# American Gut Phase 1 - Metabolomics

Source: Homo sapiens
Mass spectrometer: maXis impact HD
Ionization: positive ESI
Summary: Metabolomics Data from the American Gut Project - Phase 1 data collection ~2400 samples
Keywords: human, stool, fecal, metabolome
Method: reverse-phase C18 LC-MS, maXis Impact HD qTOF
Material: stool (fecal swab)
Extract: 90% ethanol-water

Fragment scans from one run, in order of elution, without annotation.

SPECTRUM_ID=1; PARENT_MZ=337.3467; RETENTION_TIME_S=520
MZ & rel_int [%] \\
95.087 & 100 \\
83.080 & 91 \\
109.102 & 86 \\
267.262 & 53 \\
97.100 & 47 \\
266.284 & 47 \\
268.040 & 47 \\
265.245 & 45 \\
133.085 & 41 \\
269.172 & 41 \\
319.280 & 41 \\
205.101 & 38 \\
149.132 & 36 \\
298.907 & 34 \\

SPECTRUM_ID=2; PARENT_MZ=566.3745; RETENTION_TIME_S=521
MZ & rel_int [%] \\
566.372 & 100 \\
227.198 & 53 \\
282.281 & 26 \\
310.306 & 15 \\
299.303 & 12 \\
311.303 & 11 \\
199.167 & 10 \\
563.374 & 8 \\
87.045 & 7 \\
312.317 & 6 \\
173.160 & 6 \\
177.118 & 6 \\
187.151 & 6 \\
117.095 & 5 \\

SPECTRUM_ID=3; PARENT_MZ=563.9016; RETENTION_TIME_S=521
MZ & rel_int [%] \\
561.324 & 100 \\
282.283 & 88 \\
227.200 & 69 \\
310.314 & 56 \\
562.325 & 52 \\
561.485 & 35 \\
228.206 & 34 \\
307.278 & 24 \\
391.205 & 24 \\
281.293 & 22 \\
560.374 & 22 \\
491.753 & 21 \\
311.297 & 20 \\
185.066 & 19 \\

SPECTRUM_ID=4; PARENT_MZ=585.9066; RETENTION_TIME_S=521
MZ & rel_int [%] \\
227.197 & 100 \\
585.901 & 65 \\
558.023 & 63 \\
583.891 & 44 \\
582.893 & 39 \\
117.089 & 35 \\
265.950 & 26 \\
228.210 & 22 \\
246.981 & 21 \\
115.118 & 20 \\
533.384 & 20 \\
556.351 & 20 \\
151.001 & 19 \\
186.129 & 19 \\

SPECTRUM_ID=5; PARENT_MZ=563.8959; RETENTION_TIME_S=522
MZ & rel_int [%] \\
227.200 & 100 \\
561.318 & 66 \\
228.200 & 39 \\
281.292 & 30 \\
310.305 & 29 \\
309.325 & 26 \\
233.196 & 22 \\
177.121 & 22 \\
282.278 & 20 \\
125.130 & 19 \\
144.076 & 18 \\
299.315 & 16 \\
325.215 & 16 \\
560.370 & 15 \\

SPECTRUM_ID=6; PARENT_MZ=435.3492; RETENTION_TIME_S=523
MZ & rel_int [%] \\
98.984 & 100 \\
433.312 & 15 \\
267.185 & 13 \\
194.996 & 12 \\
210.991 & 12 \\
180.977 & 12 \\
283.100 & 11 \\
229.006 & 9 \\
164.982 & 8 \\
116.995 & 7 \\
150.986 & 7 \\
266.846 & 7 \\
255.050 & 6 \\
297.091 & 6 \\

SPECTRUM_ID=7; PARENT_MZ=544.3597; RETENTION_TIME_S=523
MZ & rel_int [%] \\
544.360 & 100 \\
227.198 & 47 \\
117.096 & 14 \\
87.045 & 12 \\
541.540 & 11 \\
113.063 & 9 \\
271.108 & 9 \\
419.219 & 8 \\
207.133 & 8 \\
381.886 & 8 \\
229.144 & 7 \\
258.161 & 7 \\
312.300 & 7 \\
379.156 & 7 \\

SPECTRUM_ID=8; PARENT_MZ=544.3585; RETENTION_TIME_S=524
MZ & rel_int [%] \\
544.362 & 100 \\
227.202 & 15 \\
89.058 & 12 \\
228.209 & 12 \\
171.135 & 11 \\
542.393 & 10 \\
117.089 & 9 \\
273.188 & 9 \\
203.102 & 9 \\
243.162 & 8 \\
149.023 & 8 \\
541.425 & 8 \\
140.090 & 8 \\
311.294 & 8 \\

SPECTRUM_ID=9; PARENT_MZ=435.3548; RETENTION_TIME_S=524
MZ & rel_int [%] \\
98.984 & 100 \\
433.298 & 16 \\
197.015 & 11 \\
182.980 & 7 \\
267.169 & 7 \\
281.108 & 5 \\
194.993 & 5 \\
80.975 & 5 \\
196.979 & 5 \\
164.987 & 4 \\
199.993 & 4 \\
212.993 & 4 \\
432.285 & 4 \\
416.222 & 4 \\

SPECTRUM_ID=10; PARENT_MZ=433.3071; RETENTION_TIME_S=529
MZ & rel_int [%] \\
98.985 & 100 \\
214.987 & 16 \\
179.999 & 13 \\
267.169 & 13 \\
196.954 & 13 \\
213.007 & 12 \\
210.990 & 10 \\
431.248 & 10 \\
151.073 & 9 \\
165.059 & 9 \\
267.089 & 9 \\
97.101 & 8 \\
207.095 & 8 \\
281.106 & 8 \\

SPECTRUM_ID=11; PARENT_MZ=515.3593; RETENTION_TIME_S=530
MZ & rel_int [%] \\
515.359 & 100 \\
512.513 & 16 \\
264.272 & 13 \\
285.197 & 10 \\
513.503 & 10 \\
317.269 & 9 \\
225.216 & 8 \\
135.119 & 8 \\
299.213 & 7 \\
427.952 & 7 \\
513.410 & 7 \\
467.225 & 7 \\
470.308 & 7 \\
512.414 & 7 \\

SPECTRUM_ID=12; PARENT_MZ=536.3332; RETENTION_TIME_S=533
MZ & rel_int [%] \\
282.279 & 100 \\
421.222 & 19 \\
422.234 & 16 \\
299.307 & 15 \\
281.293 & 15 \\
283.287 & 14 \\
108.085 & 11 \\
271.040 & 10 \\
475.301 & 10 \\
505.320 & 10 \\
327.188 & 10 \\
213.147 & 9 \\
303.284 & 9 \\
208.910 & 9 \\

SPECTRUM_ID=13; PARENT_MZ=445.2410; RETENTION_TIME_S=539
MZ & rel_int [%] \\
445.237 & 100 \\
443.304 & 12 \\
135.112 & 12 \\
429.098 & 11 \\
111.077 & 9 \\
91.058 & 9 \\
279.105 & 8 \\
430.087 & 8 \\
443.340 & 8 \\
149.034 & 7 \\
399.245 & 7 \\
438.989 & 7 \\
171.013 & 6 \\
360.040 & 6 \\

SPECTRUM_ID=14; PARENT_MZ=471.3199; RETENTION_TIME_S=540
MZ & rel_int [%] \\
133.016 & 100 \\
469.444 & 100 \\
469.294 & 97 \\
231.105 & 94 \\
133.083 & 91 \\
148.120 & 89 \\
121.017 & 80 \\
436.422 & 71 \\
284.808 & 69 \\
363.169 & 63 \\
372.342 & 60 \\
285.813 & 57 \\
229.012 & 49 \\
351.123 & 49 \\

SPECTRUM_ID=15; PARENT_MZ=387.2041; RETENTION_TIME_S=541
MZ & rel_int [%] \\
387.202 & 100 \\
385.262 & 31 \\
385.312 & 9 \\
214.113 & 9 \\
385.196 & 9 \\
184.892 & 8 \\
240.261 & 6 \\
339.346 & 6 \\
300.749 & 5 \\
342.192 & 4 \\

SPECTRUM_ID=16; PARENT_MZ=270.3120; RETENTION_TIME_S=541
MZ & rel_int [%] \\
149.069 & 100 \\

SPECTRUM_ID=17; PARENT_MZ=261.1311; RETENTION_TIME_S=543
MZ & rel_int [%] \\
261.129 & 100 \\
231.031 & 8 \\
205.084 & 5 \\
101.069 & 5 \\
175.058 & 5 \\
176.062 & 5 \\
194.122 & 5 \\

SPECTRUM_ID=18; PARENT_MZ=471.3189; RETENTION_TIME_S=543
MZ & rel_int [%] \\
468.294 & 100 \\
213.029 & 89 \\
289.172 & 72 \\
401.195 & 72 \\
390.265 & 61 \\
469.445 & 59 \\
153.005 & 54 \\
463.400 & 52 \\
299.204 & 50 \\
424.736 & 50 \\
452.043 & 50 \\
465.729 & 46 \\
469.388 & 46 \\
348.935 & 43 \\

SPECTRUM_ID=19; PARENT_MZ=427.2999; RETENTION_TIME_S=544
MZ & rel_int [%] \\
427.305 & 100 \\
90.978 & 11 \\
113.096 & 9 \\
408.381 & 9 \\
410.305 & 8 \\
425.364 & 8 \\
87.044 & 7 \\
249.188 & 7 \\
165.093 & 6 \\
207.136 & 5 \\
353.243 & 5 \\
425.221 & 5 \\
367.205 & 5 \\
376.083 & 5 \\

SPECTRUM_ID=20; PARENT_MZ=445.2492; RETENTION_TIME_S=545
MZ & rel_int [%] \\
443.336 & 100 \\
173.135 & 17 \\
405.927 & 17 \\
162.138 & 17 \\
400.261 & 17 \\
211.006 & 16 \\
91.061 & 15 \\
221.140 & 13 \\
346.344 & 13 \\
171.138 & 12 \\
341.021 & 12 \\
429.850 & 11 \\
399.237 & 11 \\
431.299 & 11 \\

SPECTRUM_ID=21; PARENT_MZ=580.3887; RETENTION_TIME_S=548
MZ & rel_int [%] \\
580.385 & 100 \\
310.308 & 22 \\
380.749 & 19 \\
311.313 & 18 \\
133.084 & 12 \\
87.045 & 11 \\
578.459 & 9 \\
215.146 & 9 \\
227.044 & 9 \\
233.176 & 9 \\
117.089 & 8 \\
371.242 & 8 \\
467.809 & 8 \\
241.943 & 8 \\

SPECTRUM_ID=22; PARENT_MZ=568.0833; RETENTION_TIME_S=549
MZ & rel_int [%] \\
310.310 & 100 \\
282.280 & 90 \\
565.564 & 85 \\
566.571 & 46 \\
327.335 & 24 \\
283.282 & 22 \\
311.313 & 22 \\
299.304 & 20 \\
281.293 & 19 \\
309.325 & 17 \\
117.091 & 8 \\
328.343 & 6 \\
300.310 & 5 \\
175.132 & 4 \\

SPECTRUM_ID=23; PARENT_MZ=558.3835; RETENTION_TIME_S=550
MZ & rel_int [%] \\
558.378 & 100 \\
124.087 & 19 \\
203.138 & 19 \\
556.361 & 18 \\
555.422 & 16 \\
189.088 & 15 \\
470.106 & 15 \\
239.234 & 15 \\
183.211 & 14 \\
334.225 & 14 \\
515.325 & 13 \\
98.985 & 13 \\
160.116 & 13 \\
87.043 & 12 \\

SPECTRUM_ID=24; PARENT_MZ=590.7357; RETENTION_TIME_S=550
MZ & rel_int [%] \\
588.552 & 100 \\
587.548 & 73 \\
310.311 & 56 \\
588.389 & 20 \\
309.327 & 20 \\
311.302 & 18 \\
587.478 & 18 \\
587.420 & 16 \\
327.337 & 14 \\
175.135 & 12 \\
334.246 & 10 \\
292.237 & 10 \\
212.923 & 10 \\
507.214 & 9 \\

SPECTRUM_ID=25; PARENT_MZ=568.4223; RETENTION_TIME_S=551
MZ & rel_int [%] \\
565.566 & 100 \\
282.280 & 100 \\
310.311 & 95 \\
566.570 & 57 \\
311.315 & 32 \\
283.284 & 28 \\
327.338 & 27 \\
309.327 & 25 \\
299.307 & 23 \\
281.296 & 10 \\
300.312 & 6 \\
175.131 & 4 \\
328.334 & 4 \\
99.076 & 4 \\

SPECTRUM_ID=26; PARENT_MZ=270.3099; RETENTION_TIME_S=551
MZ & rel_int [%] \\
86.104 & 100 \\
190.113 & 84 \\
254.242 & 60 \\
85.100 & 56 \\
253.215 & 49 \\
193.086 & 38 \\
255.107 & 38 \\

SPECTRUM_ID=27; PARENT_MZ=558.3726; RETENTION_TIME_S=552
MZ & rel_int [%] \\
124.089 & 100 \\
515.314 & 91 \\
556.381 & 78 \\
215.141 & 66 \\
291.166 & 60 \\
556.825 & 60 \\
357.283 & 57 \\
135.078 & 52 \\
228.193 & 48 \\
438.535 & 47 \\
87.048 & 45 \\
189.156 & 45 \\
473.365 & 45 \\
558.367 & 45 \\

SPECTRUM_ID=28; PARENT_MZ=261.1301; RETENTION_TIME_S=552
MZ & rel_int [%] \\
261.130 & 100 \\
147.114 & 5 \\
130.066 & 5 \\
175.061 & 5 \\

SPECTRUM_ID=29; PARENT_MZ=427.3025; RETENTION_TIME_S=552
MZ & rel_int [%] \\
427.305 & 100 \\
81.071 & 5 \\
113.059 & 5 \\
204.114 & 5 \\
167.067 & 5 \\
366.996 & 5 \\
425.223 & 5 \\
191.102 & 4 \\
209.081 & 4 \\
425.291 & 4 \\
207.101 & 3 \\

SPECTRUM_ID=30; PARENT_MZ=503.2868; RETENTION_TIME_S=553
MZ & rel_int [%] \\
503.286 & 100 \\
173.134 & 11 \\
117.089 & 8 \\
448.190 & 8 \\
177.097 & 7 \\
311.257 & 7 \\
457.277 & 7 \\
329.152 & 7 \\
501.381 & 7 \\
205.131 & 6 \\
336.224 & 6 \\
405.368 & 6 \\
192.894 & 6 \\
205.824 & 5 \\

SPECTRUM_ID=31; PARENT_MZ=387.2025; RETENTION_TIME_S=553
MZ & rel_int [%] \\
387.200 & 100 \\
385.254 & 12 \\
341.193 & 10 \\
371.984 & 6 \\
121.105 & 5 \\
341.151 & 4 \\
328.197 & 4 \\
291.205 & 4 \\
283.153 & 4 \\
351.204 & 3 \\
385.178 & 3 \\
385.300 & 3 \\
81.071 & 3 \\
245.152 & 3 \\

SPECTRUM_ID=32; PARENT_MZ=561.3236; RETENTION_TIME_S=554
MZ & rel_int [%] \\
310.310 & 100 \\
282.278 & 97 \\
561.325 & 85 \\
559.379 & 73 \\
124.087 & 26 \\
309.327 & 18 \\
299.303 & 18 \\
327.336 & 14 \\
559.283 & 10 \\
227.200 & 8 \\
179.019 & 8 \\
260.973 & 8 \\
281.288 & 8 \\
137.136 & 6 \\

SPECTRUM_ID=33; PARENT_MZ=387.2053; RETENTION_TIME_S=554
MZ & rel_int [%] \\
385.256 & 100 \\
341.196 & 86 \\
89.062 & 56 \\
340.348 & 56 \\
182.033 & 53 \\
346.814 & 50 \\
135.117 & 47 \\
385.353 & 39 \\
190.904 & 38 \\
339.340 & 32 \\
384.670 & 32 \\

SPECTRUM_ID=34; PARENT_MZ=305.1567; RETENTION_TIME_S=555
MZ & rel_int [%] \\
305.159 & 100 \\
166.094 & 8 \\
119.048 & 5 \\

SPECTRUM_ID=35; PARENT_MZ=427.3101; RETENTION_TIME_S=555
MZ & rel_int [%] \\
427.307 & 100 \\
165.092 & 37 \\
151.074 & 14 \\
143.037 & 13 \\
167.068 & 13 \\
101.071 & 12 \\
303.232 & 12 \\
279.121 & 10 \\
111.120 & 9 \\
237.120 & 9 \\
90.975 & 9 \\
248.247 & 9 \\
289.014 & 8 \\
81.032 & 8 \\

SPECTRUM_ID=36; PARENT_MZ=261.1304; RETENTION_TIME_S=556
MZ & rel_int [%] \\
261.131 & 100 \\
175.059 & 14 \\
146.094 & 12 \\
151.058 & 9 \\
144.057 & 9 \\
134.088 & 7 \\
160.115 & 6 \\
243.129 & 5 \\

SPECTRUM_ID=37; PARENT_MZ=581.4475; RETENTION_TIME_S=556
MZ & rel_int [%] \\
581.443 & 100 \\
550.012 & 17 \\
416.963 & 15 \\
87.046 & 14 \\
568.887 & 12 \\
579.252 & 12 \\
301.700 & 11 \\
186.123 & 11 \\
466.192 & 11 \\
564.526 & 11 \\
273.197 & 10 \\
445.292 & 10 \\
411.063 & 9 \\
323.723 & 9 \\

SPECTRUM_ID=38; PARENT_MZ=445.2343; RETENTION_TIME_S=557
MZ & rel_int [%] \\
445.239 & 100 \\
443.299 & 39 \\
399.229 & 18 \\
107.967 & 12 \\
259.095 & 7 \\
299.148 & 7 \\
307.296 & 7 \\
352.794 & 6 \\
228.016 & 6 \\
190.906 & 6 \\
221.067 & 5 \\
246.180 & 5 \\
284.181 & 5 \\
443.132 & 5 \\

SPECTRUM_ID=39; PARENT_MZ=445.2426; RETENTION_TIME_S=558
MZ & rel_int [%] \\
445.239 & 100 \\
443.337 & 49 \\
443.304 & 25 \\
442.812 & 8 \\
366.298 & 8 \\
442.908 & 7 \\
369.248 & 5 \\
147.065 & 5 \\
175.130 & 5 \\
269.195 & 5 \\
291.199 & 5 \\
268.970 & 5 \\
341.189 & 4 \\
388.247 & 4 \\

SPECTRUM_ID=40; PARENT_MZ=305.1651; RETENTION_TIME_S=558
MZ & rel_int [%] \\
155.064 & 100 \\
171.057 & 95 \\
138.093 & 66 \\
303.109 & 66 \\
173.153 & 55 \\
80.047 & 52 \\
162.908 & 36 \\

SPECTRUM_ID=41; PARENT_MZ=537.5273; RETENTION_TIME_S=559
MZ & rel_int [%] \\
282.281 & 100 \\
283.284 & 43 \\
537.535 & 31 \\
535.327 & 13 \\
299.305 & 12 \\
281.283 & 11 \\
299.061 & 9 \\
488.001 & 7 \\
371.155 & 7 \\
504.548 & 7 \\
256.266 & 7 \\
355.079 & 6 \\
88.047 & 6 \\
206.877 & 6 \\

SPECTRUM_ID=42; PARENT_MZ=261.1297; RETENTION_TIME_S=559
MZ & rel_int [%] \\
261.132 & 100 \\
179.109 & 8 \\
137.106 & 7 \\
214.125 & 7 \\

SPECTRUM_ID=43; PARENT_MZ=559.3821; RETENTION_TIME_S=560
MZ & rel_int [%] \\
559.383 & 100 \\
87.044 & 15 \\
124.085 & 15 \\
515.321 & 11 \\
556.393 & 8 \\
197.135 & 8 \\
556.117 & 8 \\
557.380 & 7 \\
538.521 & 7 \\
556.508 & 6 \\
527.315 & 6 \\
515.354 & 5 \\
557.277 & 5 \\
191.901 & 5 \\

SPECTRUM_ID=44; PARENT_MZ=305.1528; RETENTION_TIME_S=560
MZ & rel_int [%] \\
176.096 & 100 \\
129.059 & 89 \\
246.141 & 58 \\

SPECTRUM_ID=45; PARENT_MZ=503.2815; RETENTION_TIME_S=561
MZ & rel_int [%] \\
503.280 & 100 \\
501.325 & 20 \\
457.274 & 12 \\
285.180 & 8 \\
501.367 & 6 \\
181.944 & 6 \\
369.186 & 5 \\
215.993 & 5 \\
291.008 & 5 \\
458.256 & 5 \\
485.434 & 5 \\
332.841 & 5 \\
339.800 & 5 \\
357.193 & 4 \\

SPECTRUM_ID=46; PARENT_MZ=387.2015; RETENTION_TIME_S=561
MZ & rel_int [%] \\
387.198 & 100 \\
385.253 & 53 \\
385.288 & 21 \\
293.209 & 11 \\
344.968 & 10 \\
197.071 & 8 \\
341.205 & 8 \\
89.060 & 8 \\
109.062 & 8 \\
203.972 & 8 \\
341.164 & 7 \\
344.212 & 7 \\
385.392 & 5 \\

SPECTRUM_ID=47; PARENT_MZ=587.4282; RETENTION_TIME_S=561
MZ & rel_int [%] \\
558.019 & 100 \\
204.155 & 90 \\
117.087 & 80 \\
585.290 & 55 \\
105.063 & 49 \\
280.954 & 49 \\
587.422 & 46 \\
367.272 & 41 \\
108.086 & 39 \\
421.019 & 39 \\
557.269 & 38 \\
176.088 & 36 \\
298.120 & 36 \\
236.190 & 35 \\

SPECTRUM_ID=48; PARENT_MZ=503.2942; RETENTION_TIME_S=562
MZ & rel_int [%] \\
457.272 & 100 \\
501.374 & 93 \\
261.050 & 57 \\
501.311 & 52 \\
501.336 & 49 \\
403.836 & 45 \\
138.999 & 43 \\
117.093 & 39 \\
155.004 & 37 \\
191.100 & 37 \\
399.227 & 37 \\
209.119 & 36 \\
447.859 & 36 \\
187.073 & 32 \\

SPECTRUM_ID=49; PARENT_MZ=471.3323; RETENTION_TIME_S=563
MZ & rel_int [%] \\
471.332 & 100 \\
327.193 & 10 \\
405.323 & 10 \\
429.051 & 9 \\
469.321 & 8 \\
113.123 & 7 \\
468.484 & 7 \\
143.101 & 6 \\
283.041 & 6 \\
423.366 & 6 \\
210.048 & 5 \\
383.241 & 5 \\
424.744 & 5 \\
190.898 & 5 \\

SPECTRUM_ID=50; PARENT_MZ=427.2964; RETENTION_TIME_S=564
MZ & rel_int [%] \\
165.085 & 100 \\
275.092 & 60 \\
172.052 & 56 \\
255.201 & 47 \\
149.046 & 44 \\
325.109 & 43 \\
177.089 & 40 \\
159.116 & 38 \\
311.326 & 38 \\
161.131 & 37 \\
215.142 & 37 \\
386.341 & 37 \\
368.103 & 34 \\
425.380 & 32 \\

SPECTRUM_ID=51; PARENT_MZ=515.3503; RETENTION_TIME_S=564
MZ & rel_int [%] \\
512.515 & 100 \\
160.094 & 88 \\
137.008 & 78 \\
169.063 & 73 \\
117.095 & 71 \\
171.134 & 68 \\
283.265 & 61 \\
274.277 & 59 \\
229.213 & 56 \\
475.268 & 56 \\
368.731 & 54 \\
133.085 & 51 \\
308.841 & 49 \\
356.197 & 46 \\

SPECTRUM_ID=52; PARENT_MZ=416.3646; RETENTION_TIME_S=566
MZ & rel_int [%] \\
416.365 & 100 \\
151.073 & 65 \\
80.948 & 18 \\
119.089 & 12 \\
414.293 & 12 \\
152.078 & 10 \\
135.080 & 10 \\
150.071 & 8 \\
164.080 & 8 \\
190.094 & 7 \\
397.297 & 7 \\
90.979 & 7 \\
123.080 & 7 \\
227.195 & 7 \\

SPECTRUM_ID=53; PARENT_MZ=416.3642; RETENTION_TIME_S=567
MZ & rel_int [%] \\
416.367 & 100 \\
151.075 & 42 \\
119.088 & 11 \\
205.121 & 10 \\
163.113 & 8 \\
191.100 & 8 \\
96.092 & 8 \\
131.086 & 8 \\
271.000 & 7 \\
164.079 & 7 \\
388.095 & 7 \\
150.067 & 7 \\
152.108 & 6 \\
219.142 & 6 \\

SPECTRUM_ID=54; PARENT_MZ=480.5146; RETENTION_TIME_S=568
MZ & rel_int [%] \\
480.518 & 100 \\
98.985 & 16 \\
478.238 & 13 \\
99.100 & 12 \\
359.224 & 12 \\
465.382 & 11 \\
247.069 & 11 \\
203.127 & 10 \\
478.526 & 10 \\
411.208 & 10 \\
286.232 & 9 \\
323.830 & 9 \\
228.231 & 9 \\
310.305 & 9 \\

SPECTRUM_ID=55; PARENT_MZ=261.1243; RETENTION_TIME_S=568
MZ & rel_int [%] \\
151.875 & 100 \\
147.069 & 93 \\
173.077 & 69 \\
213.898 & 60 \\
218.144 & 55 \\
197.040 & 52 \\
200.183 & 50 \\
192.021 & 43 \\
244.160 & 38 \\

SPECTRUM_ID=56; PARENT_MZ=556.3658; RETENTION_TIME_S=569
MZ & rel_int [%] \\
553.348 & 100 \\
554.353 & 57 \\
553.849 & 55 \\
177.118 & 52 \\
554.432 & 51 \\
225.039 & 42 \\
519.476 & 27 \\
90.970 & 27 \\
218.071 & 27 \\
264.268 & 26 \\
124.084 & 24 \\
157.117 & 24 \\
372.099 & 23 \\
538.528 & 23 \\

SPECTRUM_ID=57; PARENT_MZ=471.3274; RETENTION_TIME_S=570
MZ & rel_int [%] \\
471.332 & 100 \\
424.337 & 10 \\
469.323 & 10 \\
468.426 & 9 \\
412.284 & 9 \\
401.264 & 8 \\
186.929 & 8 \\
187.035 & 7 \\
248.293 & 7 \\
363.074 & 7 \\
451.380 & 7 \\
469.167 & 7 \\
304.975 & 6 \\
98.984 & 6 \\

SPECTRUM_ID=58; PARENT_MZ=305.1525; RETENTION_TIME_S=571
MZ & rel_int [%] \\
303.139 & 100 \\
133.091 & 91 \\
257.054 & 91 \\
165.065 & 80 \\
240.050 & 80 \\
303.113 & 49 \\

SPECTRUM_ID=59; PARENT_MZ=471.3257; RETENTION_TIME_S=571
MZ & rel_int [%] \\
471.329 & 100 \\
469.431 & 10 \\
175.137 & 8 \\
348.213 & 7 \\
451.460 & 7 \\
451.939 & 7 \\
107.087 & 7 \\
129.055 & 7 \\
190.899 & 7 \\
247.157 & 5 \\
469.252 & 5 \\
469.306 & 5 \\
221.038 & 5 \\
391.237 & 5 \\

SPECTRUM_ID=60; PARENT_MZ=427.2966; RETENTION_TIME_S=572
MZ & rel_int [%] \\
165.092 & 100 \\
411.209 & 87 \\
191.116 & 83 \\
409.250 & 80 \\
80.947 & 72 \\
121.067 & 65 \\
159.079 & 65 \\
90.976 & 63 \\
149.826 & 63 \\
117.088 & 60 \\
159.123 & 60 \\
249.217 & 60 \\
309.208 & 57 \\
384.724 & 55 \\

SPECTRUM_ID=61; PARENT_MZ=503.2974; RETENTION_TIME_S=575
MZ & rel_int [%] \\
501.336 & 100 \\
501.360 & 100 \\
501.268 & 84 \\
399.234 & 79 \\
357.199 & 77 \\
461.001 & 57 \\
286.810 & 54 \\
122.104 & 52 \\
370.335 & 51 \\
464.941 & 51 \\
85.066 & 46 \\
310.839 & 44 \\
437.184 & 44 \\
334.216 & 41 \\

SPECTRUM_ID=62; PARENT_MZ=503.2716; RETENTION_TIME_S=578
MZ & rel_int [%] \\
457.279 & 100 \\
501.342 & 46 \\
127.149 & 36 \\
89.061 & 33 \\
236.928 & 30 \\
415.242 & 29 \\
457.130 & 29 \\
213.158 & 27 \\
483.344 & 26 \\
97.064 & 25 \\
166.057 & 25 \\
458.282 & 25 \\
127.112 & 24 \\
217.131 & 24 \\

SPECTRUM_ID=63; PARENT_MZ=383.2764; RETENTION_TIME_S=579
MZ & rel_int [%] \\
383.278 & 100 \\
381.293 & 25 \\
381.225 & 17 \\
87.043 & 17 \\
338.336 & 11 \\
381.402 & 8 \\
169.084 & 8 \\
367.283 & 7 \\
240.233 & 7 \\
111.113 & 6 \\
277.109 & 6 \\
339.352 & 5 \\

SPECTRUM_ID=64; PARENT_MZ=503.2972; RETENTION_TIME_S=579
MZ & rel_int [%] \\
457.277 & 100 \\
501.340 & 86 \\
457.239 & 41 \\
176.140 & 34 \\
411.112 & 28 \\
336.979 & 26 \\
175.079 & 23 \\
352.207 & 23 \\
486.420 & 23 \\
418.985 & 22 \\
412.284 & 20 \\
463.021 & 20 \\
487.308 & 20 \\
399.161 & 15 \\

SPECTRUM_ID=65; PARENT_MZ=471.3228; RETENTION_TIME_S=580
MZ & rel_int [%] \\
429.374 & 100 \\
469.306 & 72 \\
195.125 & 69 \\
84.986 & 64 \\
469.244 & 64 \\
207.210 & 62 \\
469.360 & 62 \\
199.100 & 56 \\
408.248 & 54 \\
201.115 & 51 \\
121.012 & 49 \\
336.986 & 41 \\
469.197 & 41 \\

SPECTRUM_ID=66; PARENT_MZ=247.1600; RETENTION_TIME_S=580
MZ & rel_int [%] \\
124.086 & 100 \\
125.093 & 7 \\
189.109 & 5 \\
210.943 & 5 \\
165.117 & 5 \\
206.129 & 4 \\
137.084 & 4 \\
80.945 & 4 \\
107.060 & 4 \\
175.112 & 3 \\
88.074 & 2 \\

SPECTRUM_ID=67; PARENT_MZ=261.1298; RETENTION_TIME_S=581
MZ & rel_int [%] \\
261.131 & 100 \\
80.951 & 6 \\

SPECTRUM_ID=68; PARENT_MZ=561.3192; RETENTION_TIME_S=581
MZ & rel_int [%] \\
559.383 & 100 \\
561.327 & 77 \\
559.519 & 24 \\
282.271 & 7 \\
469.309 & 7 \\
537.862 & 6 \\
515.327 & 6 \\
87.050 & 5 \\
501.359 & 5 \\
148.181 & 5 \\
395.000 & 4 \\
175.097 & 4 \\
458.207 & 4 \\
489.342 & 4 \\

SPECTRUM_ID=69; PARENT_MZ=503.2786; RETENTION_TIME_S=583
MZ & rel_int [%] \\
503.284 & 100 \\
501.353 & 16 \\
501.301 & 12 \\
219.923 & 9 \\
138.906 & 7 \\
454.307 & 6 \\
501.418 & 6 \\
486.312 & 5 \\
117.088 & 5 \\
396.000 & 5 \\
187.132 & 4 \\
437.194 & 4 \\
498.824 & 4 \\

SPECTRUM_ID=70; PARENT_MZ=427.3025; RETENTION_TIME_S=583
MZ & rel_int [%] \\
427.306 & 100 \\
394.019 & 11 \\
425.403 & 11 \\
291.310 & 9 \\
115.966 & 8 \\
190.899 & 8 \\
382.278 & 7 \\
105.067 & 7 \\
424.446 & 7 \\
425.499 & 6 \\
310.347 & 6 \\
133.084 & 5 \\
289.137 & 5 \\
337.312 & 5 \\

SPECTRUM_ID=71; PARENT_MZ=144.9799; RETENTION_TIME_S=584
MZ & rel_int [%] \\
121.966 & 100 \\
144.982 & 66 \\
131.962 & 30 \\
88.079 & 6 \\

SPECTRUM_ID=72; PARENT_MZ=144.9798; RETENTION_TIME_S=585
MZ & rel_int [%] \\
121.964 & 100 \\
144.983 & 49 \\
131.961 & 42 \\
86.093 & 6 \\
127.974 & 4 \\
122.970 & 3 \\

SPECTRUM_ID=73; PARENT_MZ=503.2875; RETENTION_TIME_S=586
MZ & rel_int [%] \\
503.283 & 100 \\
457.270 & 8 \\
501.313 & 8 \\
458.283 & 7 \\
323.192 & 7 \\
116.054 & 6 \\
400.257 & 6 \\
501.344 & 6 \\
412.272 & 5 \\
173.135 & 5 \\
253.756 & 5 \\
500.413 & 5 \\
176.028 & 4 \\
357.179 & 4 \\

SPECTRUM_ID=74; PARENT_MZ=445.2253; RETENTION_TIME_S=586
MZ & rel_int [%] \\
443.334 & 100 \\
443.305 & 64 \\
399.231 & 27 \\
107.964 & 18 \\
287.149 & 17 \\
420.199 & 16 \\
423.707 & 13 \\
304.953 & 13 \\
216.920 & 11 \\
325.235 & 11 \\
401.161 & 10 \\
443.191 & 8 \\
287.180 & 8 \\
399.264 & 8 \\

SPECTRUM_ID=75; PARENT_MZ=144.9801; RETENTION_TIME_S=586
MZ & rel_int [%] \\
121.965 & 100 \\
144.980 & 50 \\
131.962 & 31 \\
122.970 & 4 \\

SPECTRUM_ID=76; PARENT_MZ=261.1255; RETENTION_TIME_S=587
MZ & rel_int [%] \\
120.836 & 100 \\
134.069 & 96 \\
90.975 & 79 \\
203.029 & 71 \\
164.097 & 68 \\
231.031 & 64 \\

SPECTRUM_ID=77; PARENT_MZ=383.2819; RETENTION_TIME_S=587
MZ & rel_int [%] \\
381.330 & 100 \\
344.982 & 84 \\
142.127 & 76 \\
363.325 & 76 \\
188.951 & 70 \\
216.923 & 70 \\
349.414 & 70 \\
338.230 & 65 \\
381.230 & 59 \\
221.116 & 51 \\
365.218 & 51 \\
311.181 & 49 \\
338.334 & 49 \\
381.194 & 46 \\

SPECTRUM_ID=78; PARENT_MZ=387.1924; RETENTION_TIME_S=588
MZ & rel_int [%] \\
387.198 & 100 \\
385.255 & 46 \\
341.192 & 21 \\
385.294 & 20 \\
182.903 & 5 \\
339.339 & 5 \\
349.170 & 5 \\
284.152 & 4 \\
313.774 & 4 \\
81.069 & 4 \\
87.045 & 4 \\
345.016 & 4 \\
139.114 & 3 \\
347.248 & 3 \\

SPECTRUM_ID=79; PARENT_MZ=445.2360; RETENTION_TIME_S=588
MZ & rel_int [%] \\
445.241 & 100 \\
443.332 & 39 \\
443.296 & 38 \\
399.211 & 9 \\
277.157 & 7 \\
107.968 & 6 \\
371.235 & 6 \\
349.219 & 6 \\
173.134 & 6 \\
318.999 & 6 \\
385.349 & 6 \\
412.268 & 6 \\
187.039 & 5 \\
127.119 & 5 \\

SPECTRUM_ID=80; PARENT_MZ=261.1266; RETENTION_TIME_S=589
MZ & rel_int [%] \\
97.065 & 100 \\
146.086 & 100 \\
220.152 & 100 \\
90.979 & 96 \\
205.122 & 73 \\

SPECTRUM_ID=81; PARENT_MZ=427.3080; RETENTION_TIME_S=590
MZ & rel_int [%] \\
427.304 & 100 \\
425.296 & 6 \\
90.977 & 5 \\
205.184 & 5 \\
258.891 & 5 \\
425.204 & 4 \\
163.112 & 4 \\
171.146 & 4 \\
425.346 & 4 \\
157.120 & 4 \\
367.076 & 4 \\
165.091 & 4 \\
191.015 & 4 \\
148.119 & 3 \\

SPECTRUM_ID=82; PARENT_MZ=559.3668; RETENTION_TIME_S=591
MZ & rel_int [%] \\
556.377 & 100 \\
87.041 & 52 \\
557.370 & 43 \\
203.128 & 36 \\
191.106 & 34 \\
333.136 & 34 \\
515.317 & 34 \\
210.116 & 33 \\
496.854 & 32 \\
253.862 & 31 \\
556.329 & 29 \\
133.084 & 28 \\
557.460 & 27 \\
457.276 & 26 \\

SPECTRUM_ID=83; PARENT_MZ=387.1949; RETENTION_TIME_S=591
MZ & rel_int [%] \\
387.195 & 100 \\
385.257 & 61 \\
341.199 & 8 \\
142.121 & 8 \\
385.215 & 8 \\
135.092 & 6 \\
385.307 & 6 \\
80.948 & 5 \\
241.110 & 5 \\
341.238 & 5 \\
286.934 & 4 \\
376.191 & 4 \\
188.971 & 4 \\
217.161 & 4 \\

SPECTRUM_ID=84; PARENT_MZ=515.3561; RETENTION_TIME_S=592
MZ & rel_int [%] \\
515.359 & 100 \\
256.267 & 15 \\
511.469 & 7 \\
512.497 & 6 \\
172.144 & 6 \\
378.957 & 6 \\
450.981 & 6 \\
375.847 & 5 \\
290.823 & 5 \\
476.158 & 4 \\
190.901 & 4 \\
281.142 & 4 \\
397.317 & 4 \\
470.315 & 4 \\

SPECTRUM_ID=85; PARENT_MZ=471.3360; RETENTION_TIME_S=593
MZ & rel_int [%] \\
471.333 & 100 \\
115.965 & 10 \\
469.010 & 8 \\
273.249 & 7 \\
284.831 & 7 \\
381.810 & 6 \\
198.132 & 6 \\
213.072 & 6 \\
338.941 & 6 \\
435.144 & 6 \\
386.984 & 5 \\
283.987 & 5 \\
82.943 & 5 \\
125.971 & 5 \\

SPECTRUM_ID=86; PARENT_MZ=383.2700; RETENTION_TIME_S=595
MZ & rel_int [%] \\
381.184 & 100 \\
88.047 & 95 \\
381.329 & 95 \\
381.214 & 90 \\
115.079 & 88 \\
147.111 & 81 \\
87.045 & 76 \\
135.114 & 67 \\
381.276 & 62 \\
320.197 & 57 \\
337.213 & 57 \\
139.115 & 55 \\
90.974 & 48 \\
161.128 & 48 \\

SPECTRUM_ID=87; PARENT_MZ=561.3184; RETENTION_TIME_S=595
MZ & rel_int [%] \\
559.378 & 100 \\
559.516 & 39 \\
515.323 & 15 \\
516.327 & 9 \\
310.302 & 8 \\
559.189 & 8 \\
168.079 & 6 \\
407.385 & 5 \\
559.136 & 5 \\
311.318 & 5 \\
507.324 & 5 \\
104.969 & 5 \\
458.283 & 5 \\
283.248 & 4 \\

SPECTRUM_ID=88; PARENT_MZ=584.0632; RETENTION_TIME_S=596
MZ & rel_int [%] \\
582.370 & 100 \\
584.055 & 24 \\
582.285 & 22 \\
80.940 & 13 \\
206.134 & 12 \\
517.379 & 12 \\
569.394 & 11 \\
182.122 & 11 \\
224.929 & 11 \\
225.046 & 10 \\
311.292 & 10 \\
140.975 & 10 \\
581.285 & 10 \\
416.967 & 9 \\

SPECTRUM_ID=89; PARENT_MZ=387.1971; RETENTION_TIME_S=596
MZ & rel_int [%] \\
387.197 & 100 \\
385.250 & 27 \\
341.193 & 19 \\
89.059 & 6 \\
325.203 & 6 \\
385.385 & 5 \\
337.133 & 5 \\
163.108 & 5 \\
188.109 & 5 \\
385.186 & 5 \\
371.209 & 5 \\
342.189 & 4 \\
166.975 & 4 \\
284.128 & 4 \\

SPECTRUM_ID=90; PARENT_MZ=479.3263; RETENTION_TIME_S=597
MZ & rel_int [%] \\
479.320 & 100 \\
443.716 & 20 \\
437.302 & 12 \\
186.162 & 10 \\
226.958 & 10 \\
351.165 & 10 \\
162.914 & 10 \\
221.083 & 9 \\
208.127 & 9 \\
311.101 & 9 \\
267.171 & 8 \\
431.338 & 8 \\
476.449 & 8 \\
80.946 & 8 \\

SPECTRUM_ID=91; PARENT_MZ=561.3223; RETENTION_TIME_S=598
MZ & rel_int [%] \\
561.329 & 100 \\
559.379 & 93 \\
559.519 & 20 \\
515.313 & 13 \\
516.305 & 5 \\
326.808 & 4 \\
331.842 & 3 \\
479.339 & 3 \\
543.505 & 3 \\
558.819 & 3 \\
240.827 & 3 \\
326.904 & 3 \\
405.233 & 3 \\
546.510 & 3 \\
